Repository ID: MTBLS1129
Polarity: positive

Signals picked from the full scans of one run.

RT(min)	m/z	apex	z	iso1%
10.60	344.874	4.1e4	-	-
10.60	778.551	4.0e4	1	74
10.60	758.849	3.8e4	-	-
10.60	791.559	3.1e4	-	-
10.60	474.833	2.9e4	-	-
10.60	786.881	2.7e4	-	-
10.60	232.927	2.6e4	-	-
10.60	198.940	2.6e4	-	-
10.60	793.067	2.2e4	1	45
10.60	735.582	2.2e4	-	-
10.61	760.586	4.5e6	1	33
10.61	786.600	1.8e6	1	35
10.61	758.567	1.8e6	1	34
10.61	784.580	9.8e5	1	34
10.61	788.615	8.2e5	1	31
10.61	703.573	7.5e5	1	35
10.61	732.555	4.1e5	1	31
10.61	399.768	2.6e5	2	42
10.61	746.594	1.9e5	1	35
10.61	770.603	1.9e5	1	37
10.61	478.329	1.9e5	1	22
10.61	744.581	1.7e5	1	41
10.61	760.863	1.5e5	-	-
10.61	371.264	1.4e5	2	45
10.61	734.565	1.3e5	1	24
10.61	398.762	1.3e5	2	42
10.61	412.776	1.2e5	2	43
10.61	504.343	1.0e5	1	23
10.61	772.612	1.0e5	1	30
10.61	752.555	8.2e4	1	27
10.61	411.768	7.6e4	2	42
10.61	413.783	6.7e4	2	37
10.61	750.535	6.0e4	1	45
10.61	813.682	5.9e4	-	-
10.61	724.519	5.7e4	-	-
10.61	718.569	5.5e4	1	36
10.61	506.359	4.5e4	-	-
10.61	391.774	4.3e4	-	-
10.61	385.755	3.5e4	2	44
10.61	321.209	3.3e4	-	-
10.61	424.777	3.2e4	2	45
10.61	404.782	3.2e4	2	48
10.61	702.546	3.1e4	-	-
10.61	603.535	3.0e4	1	35
10.61	392.778	3.0e4	-	-
10.61	720.580	3.0e4	1	34
10.61	797.622	2.8e4	-	-
10.61	464.747	2.8e4	2	52
10.61	728.556	2.7e4	-	-
10.61	731.599	2.7e4	-	-
10.61	362.238	2.7e4	-	-
10.61	319.194	2.6e4	1	19
10.61	776.554	2.3e4	1	74
10.61	392.280	2.2e4	-	-
10.61	139.987	2.1e5	-	-
10.61	141.983	7.9e4	-	-
10.61	271.916	6.5e4	-	-
10.61	230.889	5.9e4	-	-
10.61	184.072	4.6e4	-	-
10.62	98.960	3.9e4	-	-
10.62	407.756	2.4e4	2	53
10.62	137.987	8.5e4	1	14
10.62	165.986	3.5e4	-	-
10.62	163.989	2.7e4	-	-
10.63	96.961	4.8e4	-	-
10.63	230.138	5.0e4	-	-
10.64	172.956	5.5e4	-	-
10.64	131.928	3.1e4	-	-
10.64	90.506	2.3e4	-	-
10.64	174.951	2.2e4	-	-
10.64	124.086	5.1e4	-	-
10.64	142.976	3.1e4	-	-
10.65	113.964	3.4e5	1	3
10.66	128.951	2.4e5	-	-
10.66	89.507	5.4e4	-	-
10.66	169.977	3.9e4	1	7
10.66	81.520	2.5e4	-	-
10.70	125.987	2.1e5	-	-
10.70	158.960	6.9e4	-	-
10.70	219.899	2.7e4	-	-
10.71	130.967	2.5e5	-	-
10.72	97.992	5.9e4	-	-
10.73	208.942	2.3e4	1	12
10.92	154.990	6.7e4	-	-
11.00	214.920	7.8e5	-	-
11.00	84.960	6.6e5	-	-
11.00	298.045	6.3e4	-	-
11.01	182.985	4.1e4	-	-
11.07	141.960	2.7e5	-	-
11.50	214.920	8.1e5	1	4
11.50	84.960	7.6e5	-	-
11.50	88.953	2.2e4	-	-
11.70	236.073	3.2e4	-	-
11.99	158.027	2.2e4	-	-
